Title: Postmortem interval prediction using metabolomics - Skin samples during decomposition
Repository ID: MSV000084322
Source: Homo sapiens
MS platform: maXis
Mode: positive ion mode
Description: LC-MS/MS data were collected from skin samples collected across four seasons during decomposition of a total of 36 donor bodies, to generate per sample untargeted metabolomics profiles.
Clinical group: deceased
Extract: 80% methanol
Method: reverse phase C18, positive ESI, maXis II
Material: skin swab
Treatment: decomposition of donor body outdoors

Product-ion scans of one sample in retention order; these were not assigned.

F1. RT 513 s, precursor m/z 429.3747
| m/z | rel. int. |
|---|---|
| 109.1031 | 46 |
| 119.0890 | 33 |
| 137.0931 | 68 |
| 147.0763 | 38 |
| 149.0912 | 35 |
| 150.1260 | 35 |
| 157.0533 | 43 |
| 157.1062 | 42 |
| 166.0921 | 37 |
| 175.1198 | 36 |
| 187.1456 | 74 |
| 189.1354 | 46 |
| 193.1177 | 34 |
| 199.0901 | 37 |
| 203.1438 | 58 |
| 231.1751 | 45 |
| 353.3159 | 35 |
| 364.2798 | 34 |
| 393.3472 | 37 |
| 411.3687 | 61 |
| 412.3602 | 80 |
| 427.3483 | 100 |

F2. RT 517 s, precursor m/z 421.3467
| m/z | rel. int. |
|---|---|
| 109.1024 | 53 |
| 113.1354 | 66 |
| 180.9797 | 100 |
| 184.0710 | 40 |
| 186.1738 | 49 |
| 193.1585 | 46 |
| 207.1548 | 50 |
| 209.0686 | 50 |
| 225.1474 | 42 |
| 237.0319 | 31 |
| 253.3161 | 31 |
| 255.1920 | 34 |
| 280.1999 | 39 |
| 285.2010 | 54 |
| 292.2289 | 46 |
| 293.1082 | 38 |
| 365.1441 | 39 |
| 367.1887 | 32 |
| 402.2281 | 32 |
| 403.3598 | 39 |
| 405.3937 | 44 |
| 419.3418 | 32 |

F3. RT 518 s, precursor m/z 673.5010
| m/z | rel. int. |
|---|---|
| 126.0641 | 11 |
| 143.0987 | 9 |
| 165.1142 | 8 |
| 184.1143 | 10 |
| 185.1151 | 9 |
| 195.1469 | 10 |
| 249.1268 | 19 |
| 298.2698 | 11 |
| 319.2378 | 14 |
| 326.1951 | 13 |
| 333.2021 | 10 |
| 339.2847 | 12 |
| 389.2518 | 10 |
| 399.2587 | 9 |
| 419.2569 | 10 |
| 517.3621 | 11 |
| 635.4442 | 12 |
| 653.5261 | 10 |
| 654.5391 | 10 |
| 671.3406 | 12 |
| 671.4806 | 85 |
| 673.4943 | 100 |

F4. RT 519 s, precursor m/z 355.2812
| m/z | rel. int. |
|---|---|
| 95.0883 | 7 |
| 119.0412 | 9 |
| 165.1608 | 7 |
| 183.1234 | 9 |
| 195.1152 | 6 |
| 222.0385 | 8 |
| 240.0285 | 5 |
| 245.2083 | 6 |
| 263.2371 | 6 |
| 312.1708 | 5 |
| 318.1902 | 6 |
| 319.2389 | 5 |
| 351.7882 | 2 |
| 353.2806 | 14 |
| 353.3282 | 4 |
| 353.3587 | 10 |
| 355.2846 | 100 |

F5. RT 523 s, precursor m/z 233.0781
| m/z | rel. int. |
|---|---|
| 232.2303 | 7 |
| 232.8483 | 6 |
| 233.0723 | 100 |

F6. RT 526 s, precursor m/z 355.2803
| m/z | rel. int. |
|---|---|
| 141.1748 | 12 |
| 147.1234 | 11 |
| 159.1239 | 12 |
| 181.1526 | 8 |
| 222.0269 | 20 |
| 222.0555 | 15 |
| 293.2719 | 8 |
| 352.3664 | 5 |
| 353.2404 | 16 |
| 353.3128 | 16 |
| 353.3650 | 22 |
| 355.2791 | 100 |

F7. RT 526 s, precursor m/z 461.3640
| m/z | rel. int. |
|---|---|
| 97.0972 | 11 |
| 119.0406 | 13 |
| 153.0488 | 41 |
| 154.0312 | 10 |
| 154.0711 | 8 |
| 193.0630 | 9 |
| 196.1307 | 10 |
| 247.2120 | 8 |
| 257.2225 | 8 |
| 263.2690 | 8 |
| 299.2230 | 13 |
| 327.2745 | 9 |
| 387.4530 | 8 |
| 419.2509 | 10 |
| 419.3498 | 100 |
| 419.4640 | 13 |
| 420.3640 | 17 |
| 421.3600 | 8 |
| 426.3945 | 11 |
| 443.3473 | 9 |
| 445.3615 | 8 |
| 459.3182 | 11 |

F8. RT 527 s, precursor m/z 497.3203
| m/z | rel. int. |
|---|---|
| 95.0877 | 18 |
| 121.0891 | 17 |
| 168.1302 | 14 |
| 193.1175 | 18 |
| 209.1239 | 13 |
| 213.1331 | 15 |
| 213.1512 | 13 |
| 224.1928 | 20 |
| 241.1606 | 18 |
| 243.1146 | 14 |
| 310.1925 | 16 |
| 323.2771 | 26 |
| 337.2766 | 16 |
| 339.2090 | 15 |
| 339.2367 | 16 |
| 343.2770 | 14 |
| 354.2374 | 16 |
| 380.2844 | 18 |
| 478.3975 | 14 |
| 481.4275 | 17 |
| 494.3837 | 17 |
| 497.3169 | 100 |

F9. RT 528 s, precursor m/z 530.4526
| m/z | rel. int. |
|---|---|
| 112.0783 | 13 |
| 125.1393 | 14 |
| 149.1256 | 11 |
| 217.1385 | 11 |
| 224.1883 | 13 |
| 231.1108 | 13 |
| 245.1330 | 11 |
| 248.2055 | 15 |
| 250.2162 | 10 |
| 279.2103 | 20 |
| 287.2330 | 15 |
| 402.3761 | 17 |
| 403.3891 | 21 |
| 490.7166 | 11 |
| 493.3866 | 11 |
| 509.4804 | 9 |
| 510.3759 | 10 |
| 512.4385 | 10 |
| 513.4626 | 17 |
| 514.4245 | 9 |
| 526.0469 | 9 |
| 530.4598 | 100 |

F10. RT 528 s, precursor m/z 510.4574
| m/z | rel. int. |
|---|---|
| 97.1034 | 19 |
| 99.0458 | 42 |
| 100.0753 | 22 |
| 121.1083 | 25 |
| 149.1418 | 25 |
| 170.0957 | 22 |
| 193.1201 | 20 |
| 210.1811 | 98 |
| 211.1897 | 50 |
| 213.1507 | 33 |
| 224.1836 | 23 |
| 226.2245 | 20 |
| 228.1730 | 20 |
| 228.1996 | 100 |
| 229.2000 | 25 |
| 337.2366 | 24 |
| 492.3580 | 25 |
| 492.4318 | 61 |
| 492.4542 | 62 |
| 495.3741 | 21 |
| 507.3410 | 26 |
| 508.3788 | 40 |

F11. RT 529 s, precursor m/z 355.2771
| m/z | rel. int. |
|---|---|
| 189.1286 | 11 |
| 191.0749 | 8 |
| 222.0651 | 9 |
| 267.2061 | 11 |
| 285.3002 | 7 |
| 319.2322 | 11 |
| 335.2457 | 15 |
| 353.3293 | 9 |
| 353.3696 | 11 |
| 355.2782 | 100 |

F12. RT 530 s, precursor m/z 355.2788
| m/z | rel. int. |
|---|---|
| 98.0726 | 8 |
| 118.0910 | 7 |
| 182.0265 | 6 |
| 213.1531 | 5 |
| 222.0563 | 12 |
| 251.2404 | 8 |
| 284.2937 | 11 |
| 353.2703 | 4 |
| 353.3085 | 5 |
| 355.2781 | 100 |

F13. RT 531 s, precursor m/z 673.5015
| m/z | rel. int. |
|---|---|
| 88.0834 | 6 |
| 181.1039 | 4 |
| 196.1345 | 4 |
| 213.0852 | 4 |
| 282.2804 | 4 |
| 298.1869 | 5 |
| 319.2354 | 5 |
| 335.1929 | 4 |
| 339.2914 | 4 |
| 362.0526 | 4 |
| 413.2989 | 5 |
| 432.0770 | 4 |
| 511.3389 | 6 |
| 551.3304 | 4 |
| 563.4193 | 4 |
| 602.4484 | 4 |
| 654.6229 | 4 |
| 659.5127 | 4 |
| 671.2998 | 4 |
| 671.3221 | 4 |
| 671.4820 | 20 |
| 673.4978 | 100 |

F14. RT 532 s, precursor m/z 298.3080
| m/z | rel. int. |
|---|---|
| 97.1023 | 52 |
| 111.1124 | 43 |
| 135.1165 | 53 |
| 169.1297 | 100 |
| 170.1541 | 65 |
| 225.2143 | 90 |
| 279.2313 | 44 |
| 280.2869 | 76 |
| 280.3057 | 65 |
| 293.0718 | 30 |

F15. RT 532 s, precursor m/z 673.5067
| m/z | rel. int. |
|---|---|
| 97.0388 | 22 |
| 155.1344 | 24 |
| 177.1330 | 26 |
| 189.1073 | 23 |
| 215.1456 | 34 |
| 265.2119 | 20 |
| 335.2084 | 20 |
| 335.2225 | 25 |
| 393.3125 | 20 |
| 394.2968 | 30 |
| 412.3376 | 21 |
| 419.3461 | 22 |
| 444.3960 | 23 |
| 472.3511 | 31 |
| 513.3804 | 29 |
| 534.3630 | 20 |
| 573.4132 | 27 |
| 587.4443 | 26 |
| 601.5344 | 21 |
| 670.4600 | 34 |
| 671.3792 | 30 |
| 671.4955 | 100 |

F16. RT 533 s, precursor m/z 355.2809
| m/z | rel. int. |
|---|---|
| 159.1173 | 10 |
| 222.0605 | 6 |
| 279.2014 | 7 |
| 279.2355 | 5 |
| 284.3047 | 6 |
| 294.0750 | 6 |
| 353.2760 | 7 |
| 353.3284 | 5 |
| 355.2779 | 100 |

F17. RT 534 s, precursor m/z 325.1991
| m/z | rel. int. |
|---|---|
| 146.0496 | 8 |
| 165.0893 | 5 |
| 180.1271 | 8 |
| 251.2485 | 1 |
| 269.1206 | 10 |
| 301.3046 | 4 |
| 306.3113 | 4 |
| 306.3357 | 8 |
| 307.2319 | 8 |
| 323.1847 | 4 |
| 323.2157 | 7 |
| 323.2544 | 5 |
| 323.2909 | 6 |
| 325.2001 | 100 |

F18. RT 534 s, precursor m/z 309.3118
| m/z | rel. int. |
|---|---|
| 97.0860 | 100 |
| 137.1329 | 92 |
| 169.1571 | 20 |
| 183.1584 | 40 |
| 197.1873 | 52 |
| 236.0928 | 87 |
| 265.0042 | 70 |
| 265.9804 | 70 |
| 282.1584 | 60 |
| 293.0333 | 73 |
| 293.2177 | 65 |

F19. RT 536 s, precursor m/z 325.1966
| m/z | rel. int. |
|---|---|
| 107.0710 | 6 |
| 127.1111 | 2 |
| 214.2709 | 2 |
| 231.0649 | 4 |
| 251.1866 | 5 |
| 267.1572 | 3 |
| 299.3024 | 5 |
| 307.2571 | 8 |
| 325.1978 | 100 |

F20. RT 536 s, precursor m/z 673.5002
| m/z | rel. int. |
|---|---|
| 97.0323 | 4 |
| 173.1161 | 4 |
| 279.2031 | 4 |
| 311.2867 | 5 |
| 332.9140 | 4 |
| 335.1981 | 9 |
| 335.2285 | 5 |
| 337.2194 | 5 |
| 339.2939 | 7 |
| 357.2454 | 8 |
| 357.2664 | 9 |
| 359.1762 | 5 |
| 377.3351 | 4 |
| 391.2496 | 13 |
| 393.2492 | 5 |
| 420.2251 | 4 |
| 533.3932 | 4 |
| 559.4034 | 5 |
| 653.4559 | 4 |
| 653.5637 | 5 |
| 671.4852 | 16 |
| 673.4932 | 100 |

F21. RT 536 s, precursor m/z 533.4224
| m/z | rel. int. |
|---|---|
| 113.0980 | 28 |
| 118.1025 | 29 |
| 145.0472 | 33 |
| 157.1022 | 30 |
| 163.0704 | 30 |
| 166.1036 | 26 |
| 173.1471 | 26 |
| 181.1042 | 29 |
| 230.1888 | 31 |
| 249.1531 | 30 |
| 252.1942 | 35 |
| 262.2420 | 45 |
| 263.2565 | 30 |
| 277.2498 | 36 |
| 290.1945 | 30 |
| 391.3199 | 28 |
| 402.3682 | 49 |
| 402.3993 | 36 |
| 403.3794 | 35 |
| 450.3058 | 39 |
| 517.4651 | 30 |
| 531.3785 | 100 |

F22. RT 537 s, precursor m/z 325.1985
| m/z | rel. int. |
|---|---|
| 157.0979 | 6 |
| 197.0887 | 4 |
| 262.7546 | 4 |
| 269.1412 | 4 |
| 283.2698 | 6 |
| 306.3183 | 7 |
| 325.1950 | 100 |

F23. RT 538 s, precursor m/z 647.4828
| m/z | rel. int. |
|---|---|
| 97.0603 | 21 |
| 141.1000 | 23 |
| 230.1405 | 20 |
| 239.1963 | 23 |
| 264.2645 | 24 |
| 269.1789 | 30 |
| 275.1849 | 31 |
| 279.1845 | 20 |
| 283.2259 | 29 |
| 290.1931 | 26 |
| 293.2085 | 35 |
| 337.0141 | 22 |
| 337.1085 | 73 |
| 347.2691 | 22 |
| 364.2046 | 23 |
| 409.3394 | 21 |
| 548.3781 | 31 |
| 614.4954 | 22 |
| 631.4540 | 39 |
| 631.4999 | 33 |
| 645.4597 | 85 |
| 647.4841 | 100 |

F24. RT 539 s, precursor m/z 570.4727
| m/z | rel. int. |
|---|---|
| 86.0967 | 48 |
| 93.0677 | 19 |
| 109.0987 | 15 |
| 173.1082 | 21 |
| 229.1451 | 100 |
| 230.1532 | 17 |
| 239.1585 | 17 |
| 240.1369 | 16 |
| 267.1760 | 18 |
| 271.1688 | 18 |
| 278.1825 | 17 |
| 313.2329 | 16 |
| 313.2686 | 72 |
| 314.2470 | 17 |
| 314.2679 | 21 |
| 319.1778 | 17 |
| 389.2437 | 22 |
| 411.3752 | 17 |
| 467.3784 | 77 |
| 549.2833 | 22 |
| 552.4160 | 18 |
| 552.4861 | 16 |

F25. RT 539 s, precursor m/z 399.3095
| m/z | rel. int. |
|---|---|
| 81.0646 | 8 |
| 112.1001 | 11 |
| 121.0943 | 10 |
| 139.1233 | 3 |
| 139.1646 | 3 |
| 153.1272 | 11 |
| 157.1007 | 11 |
| 183.2095 | 10 |
| 193.1478 | 11 |
| 202.1112 | 9 |
| 205.0938 | 9 |
| 220.2202 | 10 |
| 233.0642 | 2 |
| 255.1372 | 9 |
| 291.2915 | 7 |
| 309.2225 | 8 |
| 339.3545 | 8 |
| 383.2870 | 8 |
| 384.3721 | 9 |
| 397.2956 | 5 |
| 397.3643 | 11 |
| 399.3085 | 100 |

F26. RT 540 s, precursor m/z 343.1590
| m/z | rel. int. |
|---|---|
| 95.0847 | 11 |
| 105.0328 | 10 |
| 109.0992 | 13 |
| 117.0914 | 14 |
| 155.0888 | 13 |
| 163.0758 | 100 |
| 164.0771 | 23 |
| 265.1419 | 7 |
| 341.1838 | 4 |
| 341.2630 | 28 |
| 341.3387 | 22 |

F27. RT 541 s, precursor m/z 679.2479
| m/z | rel. int. |
|---|---|
| 173.0496 | 15 |
| 227.1307 | 25 |
| 264.2681 | 15 |
| 267.2693 | 12 |
| 278.2230 | 15 |
| 281.2385 | 17 |
| 293.2050 | 13 |
| 323.2895 | 12 |
| 337.1121 | 74 |
| 338.0818 | 14 |
| 338.1117 | 12 |
| 365.1304 | 100 |
| 366.1217 | 40 |
| 367.1605 | 23 |
| 369.9706 | 13 |
| 380.2541 | 14 |
| 521.3315 | 14 |
| 551.3116 | 12 |
| 663.3909 | 14 |
| 675.5524 | 14 |
| 676.5252 | 23 |
| 677.4977 | 16 |

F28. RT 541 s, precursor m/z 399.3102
| m/z | rel. int. |
|---|---|
| 153.1650 | 43 |
| 175.1530 | 77 |
| 232.1782 | 45 |
| 261.1275 | 100 |
| 283.2549 | 77 |
| 309.2982 | 86 |
| 397.2891 | 95 |
| 397.3546 | 57 |

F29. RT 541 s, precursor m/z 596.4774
| m/z | rel. int. |
|---|---|
| 86.0854 | 31 |
| 95.0784 | 29 |
| 147.0863 | 30 |
| 175.1146 | 26 |
| 179.0882 | 30 |
| 188.1302 | 31 |
| 205.1602 | 40 |
| 224.1764 | 54 |
| 224.2015 | 87 |
| 225.1985 | 39 |
| 229.1175 | 26 |
| 242.1380 | 34 |
| 243.2054 | 48 |
| 281.2354 | 30 |
| 293.2041 | 34 |
| 299.2470 | 34 |
| 310.2903 | 35 |
| 312.3288 | 28 |
| 316.2467 | 100 |
| 324.2998 | 36 |
| 494.4315 | 31 |
| 540.4089 | 35 |

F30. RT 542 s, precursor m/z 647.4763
| m/z | rel. int. |
|---|---|
| 161.0895 | 7 |
| 229.0982 | 6 |
| 259.1981 | 8 |
| 281.1255 | 7 |
| 288.2168 | 8 |
| 337.0966 | 12 |
| 339.2806 | 11 |
| 355.2878 | 6 |
| 405.2103 | 8 |
| 461.3299 | 10 |
| 505.3459 | 8 |
| 531.2960 | 7 |
| 531.3688 | 13 |
| 532.3414 | 6 |
| 559.3903 | 8 |
| 629.4047 | 7 |
| 629.5070 | 8 |
| 630.4717 | 6 |
| 631.4546 | 6 |
| 631.5041 | 8 |
| 645.4716 | 14 |
| 647.4847 | 100 |

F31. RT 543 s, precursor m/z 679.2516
| m/z | rel. int. |
|---|---|
| 149.0605 | 9 |
| 175.1513 | 11 |
| 209.1525 | 9 |
| 226.1680 | 9 |
| 256.1630 | 9 |
| 325.0686 | 9 |
| 337.0671 | 9 |
| 337.1053 | 34 |
| 338.1160 | 21 |
| 365.0904 | 26 |
| 365.1335 | 100 |
| 366.1347 | 34 |
| 381.2482 | 10 |
| 392.2110 | 11 |
| 399.2957 | 14 |
| 476.4448 | 9 |
| 607.3630 | 11 |
| 664.5148 | 12 |
| 676.5082 | 16 |
| 677.4780 | 20 |
| 677.5164 | 16 |
| 677.5458 | 14 |

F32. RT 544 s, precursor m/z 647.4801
| m/z | rel. int. |
|---|---|
| 124.0830 | 5 |
| 211.0596 | 6 |
| 275.2120 | 7 |
| 323.2893 | 6 |
| 337.1061 | 22 |
| 339.2942 | 10 |
| 412.3555 | 5 |
| 433.2896 | 5 |
| 452.2636 | 5 |
| 487.3857 | 5 |
| 489.2812 | 7 |
| 517.3572 | 5 |
| 561.4028 | 6 |
| 613.4819 | 6 |
| 629.4420 | 5 |
| 629.4962 | 5 |
| 631.4968 | 6 |
| 632.5370 | 5 |
| 645.4460 | 15 |
| 645.4851 | 12 |
| 645.5419 | 6 |
| 647.4772 | 100 |

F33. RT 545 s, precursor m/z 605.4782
| m/z | rel. int. |
|---|---|
| 107.0914 | 40 |
| 179.1440 | 43 |
| 225.1293 | 37 |
| 227.1287 | 34 |
| 261.1126 | 35 |
| 265.2618 | 35 |
| 275.2046 | 43 |
| 279.2337 | 39 |
| 294.2847 | 47 |
| 297.2729 | 48 |
| 298.2698 | 63 |
| 312.2588 | 40 |
| 325.2464 | 41 |
| 339.2456 | 36 |
| 365.1392 | 100 |
| 459.2881 | 39 |
| 588.4693 | 43 |
| 589.4036 | 35 |
| 589.5042 | 44 |
| 602.3907 | 44 |
| 602.4482 | 58 |
| 603.4852 | 43 |

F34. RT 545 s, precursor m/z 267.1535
| m/z | rel. int. |
|---|---|
| 98.9875 | 10 |
| 99.0867 | 12 |
| 177.1452 | 9 |
| 205.1780 | 4 |
| 207.1405 | 10 |
| 212.1006 | 7 |
| 223.1880 | 17 |
| 250.1459 | 13 |
| 251.1567 | 9 |
| 251.2045 | 7 |
| 267.1534 | 100 |

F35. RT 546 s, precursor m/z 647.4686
| m/z | rel. int. |
|---|---|
| 163.1069 | 41 |
| 175.1505 | 33 |
| 275.1979 | 46 |
| 293.1504 | 49 |
| 323.2863 | 41 |
| 337.0770 | 52 |
| 337.1076 | 100 |
| 366.2945 | 36 |
| 489.3875 | 39 |
| 490.3125 | 33 |
| 491.3537 | 36 |
| 517.3245 | 68 |
| 517.3608 | 52 |
| 545.3323 | 45 |
| 545.3909 | 77 |
| 559.3677 | 64 |
| 615.4536 | 44 |
| 628.4610 | 34 |
| 629.4658 | 49 |
| 632.4594 | 44 |
| 645.4540 | 73 |
| 645.4786 | 62 |

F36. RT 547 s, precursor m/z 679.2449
| m/z | rel. int. |
|---|---|
| 177.1293 | 9 |
| 203.0532 | 9 |
| 243.9290 | 8 |
| 283.2628 | 12 |
| 325.2704 | 9 |
| 337.0652 | 15 |
| 337.1033 | 36 |
| 338.0670 | 8 |
| 338.0930 | 15 |
| 365.1274 | 100 |
| 366.1439 | 13 |
| 383.1277 | 10 |
| 396.3133 | 8 |
| 399.2111 | 21 |
| 467.3863 | 10 |
| 481.3834 | 9 |
| 495.3211 | 10 |
| 563.3695 | 8 |
| 676.4880 | 13 |
| 676.5414 | 14 |
| 677.4349 | 22 |
| 677.4874 | 30 |

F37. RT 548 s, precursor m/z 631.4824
| m/z | rel. int. |
|---|---|
| 107.0866 | 6 |
| 161.0876 | 7 |
| 181.7915 | 9 |
| 191.0999 | 8 |
| 208.1176 | 10 |
| 213.1409 | 5 |
| 243.2158 | 6 |
| 259.2032 | 8 |
| 263.2240 | 6 |
| 263.2514 | 6 |
| 267.2634 | 6 |
| 275.1843 | 13 |
| 277.2200 | 7 |
| 289.2139 | 6 |
| 313.2681 | 7 |
| 325.1769 | 5 |
| 339.2818 | 8 |
| 573.4913 | 8 |
| 613.4355 | 5 |
| 615.4784 | 9 |
| 629.4421 | 7 |
| 631.4873 | 100 |

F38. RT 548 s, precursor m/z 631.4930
| m/z | rel. int. |
|---|---|
| 169.1274 | 4 |
| 169.1651 | 5 |
| 231.1244 | 4 |
| 237.2053 | 4 |
| 267.9450 | 5 |
| 268.2328 | 4 |
| 275.1616 | 5 |
| 275.2057 | 7 |
| 277.2224 | 7 |
| 313.2563 | 4 |
| 313.2790 | 5 |
| 337.2699 | 5 |
| 338.2780 | 4 |
| 339.2928 | 4 |
| 351.2531 | 6 |
| 355.2964 | 5 |
| 375.2529 | 4 |
| 469.3426 | 4 |
| 615.4891 | 6 |
| 616.4950 | 4 |
| 629.4478 | 15 |
| 631.4907 | 100 |

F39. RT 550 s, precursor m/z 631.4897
| m/z | rel. int. |
|---|---|
| 109.0746 | 8 |
| 163.1210 | 7 |
| 227.1277 | 18 |
| 275.2033 | 7 |
| 277.2252 | 14 |
| 280.2422 | 7 |
| 293.2180 | 12 |
| 319.2684 | 6 |
| 336.2979 | 7 |
| 339.2910 | 18 |
| 340.2990 | 11 |
| 377.2701 | 8 |
| 385.2135 | 7 |
| 390.1713 | 6 |
| 475.3891 | 7 |
| 519.4074 | 8 |
| 615.4566 | 8 |
| 615.4968 | 19 |
| 628.5300 | 7 |
| 629.4709 | 17 |
| 629.4883 | 17 |
| 631.4915 | 100 |

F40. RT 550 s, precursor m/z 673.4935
| m/z | rel. int. |
|---|---|
| 123.1129 | 14 |
| 179.1350 | 15 |
| 271.2153 | 12 |
| 322.1884 | 11 |
| 327.2621 | 10 |
| 335.1818 | 12 |
| 339.2645 | 14 |
| 360.2696 | 15 |
| 375.2076 | 13 |
| 478.4098 | 12 |
| 489.3752 | 11 |
| 533.3975 | 14 |
| 559.3733 | 10 |
| 585.3369 | 12 |
| 585.4118 | 42 |
| 586.4100 | 39 |
| 605.4062 | 11 |
| 655.4877 | 17 |
| 655.5336 | 12 |
| 656.4958 | 17 |
| 671.4848 | 19 |
| 673.5026 | 100 |

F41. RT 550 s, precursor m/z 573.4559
| m/z | rel. int. |
|---|---|
| 87.0412 | 51 |
| 93.0617 | 43 |
| 97.0586 | 39 |
| 99.1189 | 37 |
| 109.1020 | 42 |
| 121.0965 | 40 |
| 151.1498 | 66 |
| 156.1030 | 45 |
| 190.1660 | 47 |
| 229.1377 | 40 |
| 246.1924 | 39 |
| 248.2071 | 45 |
| 260.2468 | 46 |
| 261.0819 | 54 |
| 272.1686 | 47 |
| 284.2781 | 42 |
| 292.1931 | 57 |
| 337.0980 | 100 |
| 369.1435 | 42 |
| 383.2117 | 40 |
| 557.5056 | 38 |
| 570.4252 | 50 |

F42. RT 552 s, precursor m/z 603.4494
| m/z | rel. int. |
|---|---|
| 141.0899 | 14 |
| 163.1354 | 12 |
| 181.0939 | 15 |
| 194.1046 | 11 |
| 196.1226 | 11 |
| 211.1656 | 14 |
| 251.2296 | 16 |
| 259.0195 | 11 |
| 261.1191 | 28 |
| 271.2211 | 10 |
| 285.2379 | 9 |
| 315.1687 | 12 |
| 317.1712 | 59 |
| 319.1866 | 28 |
| 319.2315 | 21 |
| 356.3100 | 9 |
| 365.1053 | 10 |
| 367.1422 | 9 |
| 589.4922 | 18 |
| 600.4487 | 12 |
| 601.3662 | 17 |
| 601.4548 | 100 |

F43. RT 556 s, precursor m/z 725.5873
| m/z | rel. int. |
|---|---|
| 101.0749 | 9 |
| 197.1043 | 4 |
| 201.1650 | 6 |
| 213.1378 | 5 |
| 215.1193 | 5 |
| 220.1593 | 4 |
| 246.2202 | 4 |
| 262.2520 | 4 |
| 285.2201 | 5 |
| 329.2013 | 4 |
| 467.3670 | 5 |
| 471.3281 | 5 |
| 473.3085 | 5 |
| 563.3686 | 6 |
| 602.5094 | 4 |
| 648.5728 | 5 |
| 706.4750 | 4 |
| 708.6085 | 5 |
| 719.5599 | 5 |
| 722.5054 | 6 |
| 723.5707 | 12 |
| 725.5908 | 100 |

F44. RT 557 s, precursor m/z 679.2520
| m/z | rel. int. |
|---|---|
| 96.0436 | 6 |
| 155.1066 | 6 |
| 163.1201 | 7 |
| 191.1475 | 7 |
| 227.1315 | 5 |
| 283.2541 | 6 |
| 284.2603 | 9 |
| 335.1360 | 7 |
| 337.0608 | 16 |
| 337.1083 | 41 |
| 338.1028 | 6 |
| 355.2806 | 6 |
| 365.0468 | 8 |
| 365.1343 | 100 |
| 366.1460 | 12 |
| 436.1896 | 6 |
| 493.3894 | 6 |
| 508.3580 | 7 |
| 675.5251 | 8 |
| 676.5267 | 18 |
| 677.4865 | 27 |
| 677.5246 | 19 |

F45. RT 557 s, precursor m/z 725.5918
| m/z | rel. int. |
|---|---|
| 123.1008 | 5 |
| 179.1136 | 4 |
| 213.1444 | 7 |
| 265.2481 | 4 |
| 309.2123 | 6 |
| 310.1828 | 4 |
| 347.2339 | 4 |
| 371.2167 | 4 |
| 387.9979 | 4 |
| 445.2519 | 4 |
| 469.3777 | 4 |
| 640.8723 | 5 |
| 657.5004 | 4 |
| 662.4936 | 6 |
| 685.4314 | 6 |
| 686.4106 | 5 |
| 689.4535 | 4 |
| 706.5955 | 5 |
| 721.3672 | 4 |
| 723.4617 | 10 |
| 723.5629 | 27 |
| 725.5868 | 100 |

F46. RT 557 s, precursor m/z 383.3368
| m/z | rel. int. |
|---|---|
| 95.0862 | 94 |
| 98.1064 | 93 |
| 102.0532 | 81 |
| 151.1445 | 91 |
| 381.2646 | 100 |
| 381.3374 | 78 |

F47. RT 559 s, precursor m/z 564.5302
| m/z | rel. int. |
|---|---|
| 111.0812 | 11 |
| 115.0639 | 8 |
| 141.0767 | 12 |
| 181.1595 | 9 |
| 201.0248 | 8 |
| 231.1741 | 9 |
| 247.2434 | 12 |
| 248.2210 | 8 |
| 264.2659 | 9 |
| 265.2616 | 18 |
| 282.2777 | 31 |
| 284.2683 | 12 |
| 300.2982 | 12 |
| 302.2879 | 9 |
| 388.3578 | 8 |
| 529.5198 | 9 |
| 546.4553 | 8 |
| 546.5265 | 30 |
| 547.4684 | 16 |
| 547.5375 | 13 |
| 548.5305 | 15 |
| 564.5252 | 100 |

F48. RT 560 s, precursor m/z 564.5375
| m/z | rel. int. |
|---|---|
| 123.1156 | 18 |
| 138.1247 | 17 |
| 170.1550 | 16 |
| 177.1321 | 22 |
| 177.1712 | 20 |
| 185.1560 | 19 |
| 261.0986 | 17 |
| 262.2415 | 16 |
| 265.2386 | 17 |
| 279.2303 | 16 |
| 282.2411 | 27 |
| 282.2809 | 62 |
| 283.2824 | 25 |
| 285.2487 | 20 |
| 309.2270 | 17 |
| 337.0999 | 17 |
| 512.3627 | 17 |
| 530.5012 | 19 |
| 546.4861 | 22 |
| 546.5392 | 52 |
| 547.5263 | 33 |
| 564.5440 | 100 |

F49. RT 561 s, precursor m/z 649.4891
| m/z | rel. int. |
|---|---|
| 88.1175 | 7 |
| 109.0984 | 7 |
| 215.1230 | 7 |
| 259.0689 | 7 |
| 309.1502 | 11 |
| 333.1189 | 6 |
| 334.2525 | 9 |
| 337.1021 | 100 |
| 338.0846 | 13 |
| 338.2090 | 7 |
| 349.1619 | 6 |
| 367.2506 | 8 |
| 421.2684 | 7 |
| 421.2986 | 7 |
| 533.3671 | 16 |
| 534.3823 | 10 |
| 629.4149 | 8 |
| 631.4783 | 11 |
| 633.5004 | 6 |
| 647.3920 | 7 |
| 647.4565 | 10 |
| 647.5458 | 7 |

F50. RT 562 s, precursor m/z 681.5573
| m/z | rel. int. |
|---|---|
| 83.0867 | 4 |
| 175.1303 | 4 |
| 191.1680 | 4 |
| 226.1378 | 4 |
| 227.1424 | 4 |
| 233.0835 | 4 |
| 261.2263 | 8 |
| 263.2294 | 4 |
| 283.2653 | 5 |
| 286.2639 | 4 |
| 309.2530 | 5 |
| 311.2385 | 4 |
| 337.0999 | 34 |
| 338.0516 | 8 |
| 338.1166 | 9 |
| 365.1340 | 85 |
| 366.1423 | 12 |
| 425.2990 | 4 |
| 509.3821 | 5 |
| 679.4319 | 4 |
| 679.5657 | 11 |
| 681.5615 | 100 |

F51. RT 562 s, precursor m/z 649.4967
| m/z | rel. int. |
|---|---|
| 98.0661 | 10 |
| 109.0643 | 10 |
| 135.0846 | 10 |
| 137.1347 | 9 |
| 139.0887 | 11 |
| 177.1671 | 11 |
| 245.2022 | 9 |
| 263.1929 | 10 |
| 304.3175 | 10 |
| 323.1841 | 10 |
| 335.2470 | 11 |
| 337.0504 | 27 |
| 337.1059 | 96 |
| 338.0998 | 12 |
| 359.1755 | 11 |
| 407.2363 | 11 |
| 407.2903 | 16 |
| 533.3854 | 44 |
| 534.3836 | 13 |
| 632.5333 | 11 |
| 646.4501 | 9 |
| 649.4906 | 100 |

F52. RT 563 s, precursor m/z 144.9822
| m/z | rel. int. |
|---|---|
| 103.9496 | 11 |
| 121.9325 | 14 |
| 121.9685 | 100 |
| 144.9797 | 50 |

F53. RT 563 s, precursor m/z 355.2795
| m/z | rel. int. |
|---|---|
| 226.0347 | 45 |
| 243.2075 | 55 |
| 279.2309 | 100 |
| 352.8975 | 10 |
| 353.2096 | 16 |
| 353.2639 | 54 |

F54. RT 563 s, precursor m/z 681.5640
| m/z | rel. int. |
|---|---|
| 172.0204 | 3 |
| 195.0504 | 4 |
| 228.1347 | 4 |
| 231.0412 | 3 |
| 279.2260 | 3 |
| 283.2395 | 4 |
| 309.2657 | 3 |
| 337.0569 | 3 |
| 337.1016 | 19 |
| 338.1037 | 10 |
| 365.0084 | 4 |
| 365.1378 | 47 |
| 366.0681 | 4 |
| 366.1387 | 11 |
| 421.2140 | 4 |
| 423.3724 | 4 |
| 445.9357 | 5 |
| 663.5094 | 4 |
| 678.5046 | 4 |
| 679.4685 | 6 |
| 679.5284 | 9 |
| 681.5560 | 100 |

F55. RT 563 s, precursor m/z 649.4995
| m/z | rel. int. |
|---|---|
| 125.0801 | 10 |
| 127.0965 | 11 |
| 179.1419 | 9 |
| 181.0760 | 10 |
| 198.0560 | 10 |
| 209.1054 | 10 |
| 221.1187 | 12 |
| 337.1064 | 100 |
| 338.1041 | 17 |
| 355.2102 | 11 |
| 407.2873 | 13 |
| 447.2563 | 10 |
| 494.3746 | 10 |
| 519.3738 | 11 |
| 520.3807 | 9 |
| 533.3765 | 23 |
| 615.4175 | 11 |
| 615.4633 | 9 |
| 617.5094 | 9 |
| 631.4728 | 10 |
| 646.4605 | 11 |
| 646.5418 | 11 |

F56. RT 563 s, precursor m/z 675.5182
| m/z | rel. int. |
|---|---|
| 237.1159 | 6 |
| 264.2430 | 5 |
| 283.2656 | 27 |
| 310.2093 | 5 |
| 337.1080 | 11 |
| 337.1549 | 5 |
| 349.1666 | 8 |
| 365.1327 | 28 |
| 367.3286 | 6 |
| 405.2545 | 8 |
| 433.2902 | 8 |
| 503.3609 | 7 |
| 521.3960 | 9 |
| 547.4117 | 6 |
| 559.3920 | 35 |
| 560.3409 | 7 |
| 560.3845 | 6 |
| 573.4116 | 8 |
| 578.5008 | 5 |
| 657.5040 | 5 |
| 673.4869 | 9 |
| 675.5082 | 100 |

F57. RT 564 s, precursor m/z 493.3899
| m/z | rel. int. |
|---|---|
| 97.0668 | 9 |
| 173.1223 | 7 |
| 199.1175 | 12 |
| 214.0690 | 5 |
| 219.2152 | 11 |
| 230.2477 | 7 |
| 241.0442 | 6 |
| 265.2742 | 12 |
| 280.2273 | 9 |
| 315.2900 | 12 |
| 323.2923 | 10 |
| 339.2800 | 10 |
| 351.2560 | 9 |
| 356.3416 | 9 |
| 377.2500 | 9 |
| 401.3510 | 7 |
| 445.3786 | 5 |
| 469.9557 | 5 |
| 475.3989 | 9 |
| 476.3781 | 17 |
| 489.7767 | 8 |
| 493.3836 | 100 |

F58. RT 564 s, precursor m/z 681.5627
| m/z | rel. int. |
|---|---|
| 95.0871 | 4 |
| 111.0862 | 6 |
| 135.1196 | 5 |
| 201.1637 | 4 |
| 227.1646 | 4 |
| 282.2605 | 4 |
| 284.2624 | 4 |
| 337.1043 | 21 |
| 338.0911 | 5 |
| 338.1178 | 5 |
| 359.2415 | 4 |
| 365.1330 | 37 |
| 366.1396 | 10 |
| 367.1376 | 7 |
| 397.2241 | 4 |
| 397.2910 | 5 |
| 399.2523 | 4 |
| 478.4066 | 4 |
| 492.3177 | 4 |
| 661.4617 | 4 |
| 679.5144 | 11 |
| 681.5540 | 100 |

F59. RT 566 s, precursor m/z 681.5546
| m/z | rel. int. |
|---|---|
| 95.0871 | 4 |
| 173.1011 | 5 |
| 175.1033 | 4 |
| 183.0982 | 4 |
| 205.0506 | 4 |
| 209.1293 | 4 |
| 213.1366 | 4 |
| 298.1086 | 4 |
| 315.2804 | 4 |
| 337.0964 | 28 |
| 338.1039 | 5 |
| 365.0861 | 5 |
| 365.1364 | 65 |
| 366.1318 | 10 |
| 384.2120 | 4 |
| 397.2830 | 4 |
| 621.4731 | 5 |
| 673.9550 | 4 |
| 679.4136 | 4 |
| 679.5252 | 11 |
| 679.6219 | 5 |
| 681.5631 | 100 |

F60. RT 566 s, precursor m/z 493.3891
| m/z | rel. int. |
|---|---|
| 95.0751 | 27 |
| 109.0980 | 47 |
| 139.1055 | 19 |
| 165.1389 | 19 |
| 167.1424 | 28 |
| 203.1923 | 22 |
| 208.0730 | 8 |
| 283.2780 | 6 |
| 284.1042 | 11 |
| 305.8061 | 17 |
| 319.2204 | 18 |
| 319.2575 | 17 |
| 323.2295 | 22 |
| 381.3098 | 16 |
| 384.3343 | 15 |
| 475.3642 | 15 |
| 475.4105 | 16 |
| 489.8264 | 18 |
| 490.2518 | 14 |
| 490.3195 | 14 |
| 491.3065 | 20 |
| 493.3873 | 100 |

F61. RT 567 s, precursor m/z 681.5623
| m/z | rel. int. |
|---|---|
| 184.0744 | 4 |
| 197.0312 | 4 |
| 209.1226 | 4 |
| 264.2346 | 4 |
| 306.1400 | 4 |
| 337.0404 | 4 |
| 337.1016 | 24 |
| 338.1113 | 6 |
| 365.0975 | 15 |
| 365.1354 | 63 |
| 366.0972 | 5 |
| 366.1261 | 10 |
| 367.1095 | 4 |
| 367.1524 | 4 |
| 379.1996 | 4 |
| 399.2371 | 5 |
| 507.3642 | 4 |
| 507.4119 | 5 |
| 645.4787 | 4 |
| 679.4818 | 6 |
| 679.5360 | 12 |
| 681.5700 | 100 |

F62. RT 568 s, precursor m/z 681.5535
| m/z | rel. int. |
|---|---|
| 149.1252 | 6 |
| 284.2536 | 6 |
| 297.1147 | 7 |
| 312.0130 | 6 |
| 315.2921 | 7 |
| 337.1083 | 78 |
| 355.2403 | 9 |
| 361.2121 | 7 |
| 365.1337 | 100 |
| 366.1339 | 59 |
| 367.1526 | 6 |
| 367.3184 | 7 |
| 398.3054 | 7 |
| 401.1480 | 6 |
| 410.3435 | 7 |
| 445.2323 | 8 |
| 493.3321 | 9 |
| 560.4853 | 7 |
| 678.5419 | 7 |
| 679.2491 | 8 |
| 679.4943 | 17 |
| 679.5496 | 12 |

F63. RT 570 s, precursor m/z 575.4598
| m/z | rel. int. |
|---|---|
| 95.0854 | 64 |
| 111.1137 | 59 |
| 135.0843 | 48 |
| 147.1041 | 58 |
| 156.1157 | 41 |
| 208.2097 | 48 |
| 245.2252 | 45 |
| 247.1711 | 44 |
| 263.2473 | 62 |
| 265.2556 | 79 |
| 277.1546 | 45 |
| 277.1898 | 52 |
| 277.2215 | 95 |
| 279.0401 | 64 |
| 295.2114 | 56 |
| 296.2618 | 62 |
| 297.2513 | 44 |
| 319.2142 | 50 |
| 337.0975 | 100 |
| 365.1252 | 55 |
| 365.1485 | 52 |
| 573.5094 | 56 |
